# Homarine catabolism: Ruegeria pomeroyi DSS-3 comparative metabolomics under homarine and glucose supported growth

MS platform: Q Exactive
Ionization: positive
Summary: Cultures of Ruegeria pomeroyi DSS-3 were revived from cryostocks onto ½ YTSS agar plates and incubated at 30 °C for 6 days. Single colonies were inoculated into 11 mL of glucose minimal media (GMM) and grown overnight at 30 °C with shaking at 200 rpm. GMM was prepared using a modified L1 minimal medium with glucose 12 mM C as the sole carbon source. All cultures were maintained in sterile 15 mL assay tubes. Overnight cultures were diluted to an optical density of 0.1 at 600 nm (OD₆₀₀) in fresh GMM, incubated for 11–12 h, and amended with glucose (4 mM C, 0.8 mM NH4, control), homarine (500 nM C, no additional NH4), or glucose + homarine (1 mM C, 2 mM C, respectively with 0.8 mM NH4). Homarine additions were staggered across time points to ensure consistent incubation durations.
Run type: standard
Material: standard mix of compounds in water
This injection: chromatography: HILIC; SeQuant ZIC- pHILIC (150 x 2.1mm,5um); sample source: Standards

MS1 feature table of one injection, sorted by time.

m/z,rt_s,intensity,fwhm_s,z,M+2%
123.0919,1463,2.4e4,5,-,-
234.1337,1463,2.2e4,10,-,-
327.9440,1463,2.1e4,8,-,-
239.0276,1463,2.1e4,10,-,-
142.0039,1464,3.1e4,46,-,-
113.0600,1464,2.9e4,51,-,-
233.9675,1464,2.2e4,15,-,-
159.0078,1464,3.3e4,42,-,-
140.0670,1464,3.2e4,40,-,-
97.0653,1464,2.8e4,58,-,-
302.9982,1464,2.0e4,17,-,-
199.1804,1464,1.8e4,18,-,-
173.9925,1465,7.0e4,80,-,-
136.9499,1465,3.1e4,166,-,-
108.0448,1465,2.2e4,16,-,-
127.0502,1466,3.6e4,32,-,-
159.0764,1466,2.5e4,16,-,-
121.0763,1466,1.6e4,9,-,-
83.0152,1467,4.1e4,16,-,-
161.0408,1467,2.9e4,27,-,-
91.0422,1467,2.7e4,19,-,-
122.0603,1467,2.7e4,28,-,-
176.1029,1467,2.4e4,14,-,-
129.1217,1467,2.3e4,22,-,-
222.1126,1467,2.2e4,6,-,-
267.9765,1468,3.3e4,99,-,-
239.9848,1468,2.7e4,56,-,-
127.0752,1468,2.4e4,12,-,-
142.9963,1468,2.4e4,17,-,-
198.0551,1469,1.4e5,81,-,-
92.0348,1469,1.0e5,48,-,-
169.0458,1469,9.3e4,81,-,-
99.5316,1469,4.2e4,41,-,-
222.0973,1469,3.1e4,24,-,-
172.9584,1469,3.1e4,84,-,-
112.0954,1469,2.6e4,28,-,-
104.9082,1469,2.5e4,12,-,-
86.0734,1469,2.3e4,23,-,-
120.0559,1469,2.1e4,12,-,-
71.0499,1469,1.7e4,16,-,-
154.0862,1469,1.7e4,13,-,-
142.0975,1470,2.3e5,48,-,-
161.0591,1470,5.6e4,40,-,-
123.0073,1470,3.8e4,61,-,-
200.0341,1470,2.7e4,68,-,-
143.1066,1470,2.6e4,22,-,-
128.1071,1470,2.5e4,6,-,-
137.0710,1470,2.5e4,48,-,-
124.0375,1470,2.4e4,127,-,-
139.0503,1470,2.3e4,8,-,-
201.0302,1470,2.1e4,10,-,-
183.0779,1471,1.1e5,41,-,-
169.1448,1471,3.3e4,13,-,-
304.2481,1471,2.5e4,19,-,-
174.1125,1471,2.5e4,21,-,-
232.1135,1471,1.9e4,10,-,-
138.9689,1471,1.7e4,5,-,-
179.0606,1472,1.2e5,80,-,-
168.1132,1472,3.7e4,17,-,-
122.5473,1472,2.7e4,28,-,-
273.1266,1472,2.5e4,23,-,-
101.0266,1473,6.2e4,4,-,-
61.0500,1473,2.9e4,37,-,-
247.9604,1473,2.8e4,30,-,-
169.1223,1473,2.6e4,62,-,-
200.0423,1473,2.6e4,42,-,-
160.0124,1473,2.4e4,27,-,-
240.1423,1473,2.2e4,8,-,-
105.0744,1474,2.2e4,25,-,-
314.9982,1474,1.8e4,5,-,-
211.0616,1474,1.7e4,7,-,-
199.1694,1474,3.8e4,50,-,-
77.0394,1474,3.8e4,17,-,-
158.1540,1474,2.4e4,30,-,-
236.9532,1474,2.3e4,7,-,-
78.9563,1474,1.9e4,9,-,-
105.0662,1475,1.1e5,40,-,-
160.0622,1475,3.8e4,61,-,-
127.0747,1475,2.4e4,11,-,-
162.0873,1475,2.2e4,7,-,-
171.1240,1475,1.9e4,9,-,-
135.0667,1475,1.8e4,8,-,-
143.9968,1476,3.0e4,65,-,-
260.9121,1476,2.7e4,33,-,-
107.0859,1476,2.6e4,39,-,-
252.0454,1476,2.3e4,13,-,-
314.0015,1476,2.2e4,5,-,-
302.9981,1476,2.2e4,15,-,-
143.0928,1476,2.1e4,26,-,-
187.0564,1476,2.1e4,7,-,-
108.0578,1476,2.1e4,6,-,-
185.0234,1477,3.6e4,64,-,-
136.9499,1477,3.5e4,22,-,-
156.9827,1477,2.2e4,23,-,-
97.0653,1478,2.7e4,13,-,-
123.0806,1478,2.6e4,64,-,-
150.0662,1478,2.4e4,15,-,-
98.0969,1478,2.1e4,15,-,-
96.9578,1479,1.0e5,54,-,-
82.5377,1479,8.7e4,57,-,-
220.9196,1479,5.7e4,22,-,-
230.0646,1479,2.4e4,11,-,-
311.9661,1479,1.7e4,29,-,-
184.0568,1480,6.8e4,122,-,-
176.0254,1480,3.3e4,42,-,-
161.0408,1480,2.5e4,18,-,-
187.9780,1480,2.5e4,28,-,-
98.0799,1480,2.3e4,28,-,-
222.9524,1480,2.2e4,12,-,-
403.9372,1480,2.1e4,6,-,-
74.0437,1480,2.0e4,13,-,-
118.0352,1481,2.2e5,71,-,-
127.0748,1481,3.6e4,18,-,-
142.0863,1481,3.1e4,13,-,-
139.0754,1481,2.8e4,43,-,-
225.2071,1481,2.7e4,11,-,-
202.0672,1481,2.3e4,7,-,-
183.0738,1481,2.3e4,8,-,-
137.0711,1481,2.0e4,16,-,-
437.9251,1481,1.9e4,13,-,-
172.0968,1481,1.8e4,5,-,-
129.0912,1481,1.8e4,7,-,-
104.9082,1481,1.6e4,6,-,-
200.0881,1482,1.4e5,69,-,-
137.0502,1482,1.0e5,84,-,-
142.0544,1482,6.3e4,109,-,-
175.0390,1482,6.1e4,29,-,-
132.9660,1482,4.2e4,53,-,-
203.9934,1482,3.8e4,8,-,-
167.0469,1482,3.7e4,21,-,-
109.1016,1482,3.6e4,13,-,-
259.0085,1482,3.4e4,26,-,-
215.0189,1482,2.9e4,73,-,-
146.0298,1482,2.8e4,10,-,-
304.9369,1482,2.6e4,11,-,-
123.0748,1482,2.1e4,12,-,-
157.0609,1482,2.0e4,11,-,-
202.0855,1482,2.0e4,11,-,-
90.5264,1483,5.8e4,20,-,-
198.0083,1483,3.5e4,26,-,-
195.0653,1483,3.1e4,29,-,-
150.9765,1483,1.7e4,12,-,-
134.0126,1484,6.1e4,47,-,-
120.0327,1484,3.8e4,35,-,-
102.0135,1484,2.8e4,7,-,-
140.9972,1485,4.0e4,54,-,-
267.9765,1485,2.7e4,18,-,-
239.9848,1485,2.0e4,5,-,-
108.0447,1485,1.7e4,6,-,-
91.5429,1485,5.1e4,23,-,-
138.0342,1485,4.6e4,58,-,-
236.9532,1485,2.0e4,7,-,-
157.1224,1486,2.4e4,14,-,-
437.9252,1486,2.1e4,7,-,-
145.9344,1486,1.9e4,9,-,-
140.0169,1487,3.9e4,66,-,-
244.1909,1487,2.1e4,9,-,-
128.1072,1487,2.0e4,6,-,-
246.0989,1487,1.9e4,8,-,-
314.0016,1487,1.8e4,10,-,-
327.9438,1487,1.6e4,6,-,-
122.0450,1488,2.2e4,14,-,-
143.0552,1488,2.1e4,8,-,-
111.0395,1489,8.6e4,18,-,-
216.0114,1489,2.9e4,36,-,-
184.0375,1489,2.3e4,12,-,-
91.0422,1489,2.2e4,7,-,-
244.9348,1489,1.9e4,13,-,-
125.0599,1489,1.9e4,7,-,-
177.0721,1490,3.3e4,41,-,-
161.9988,1490,2.9e4,19,-,-
112.0954,1490,2.8e4,5,-,-
89.0351,1492,2.0e4,7,-,-
101.0255,1493,7.1e4,7,-,-
104.0495,1493,2.5e4,11,-,-
102.1281,1493,1.9e4,9,-,-
252.0457,1494,2.8e4,6,-,-
128.0194,1495,4.0e4,55,-,-
152.0363,1495,2.4e4,15,-,-
86.0844,1496,1.9e5,56,-,-
240.9982,1496,4.6e4,123,-,-
143.0302,1496,4.5e4,53,-,-
202.0671,1496,2.4e4,8,-,-
153.0659,1496,1.9e4,6,-,-
112.0561,1497,3.5e4,58,-,-
61.0512,1497,3.1e4,34,-,-
190.9566,1497,2.3e4,16,-,-
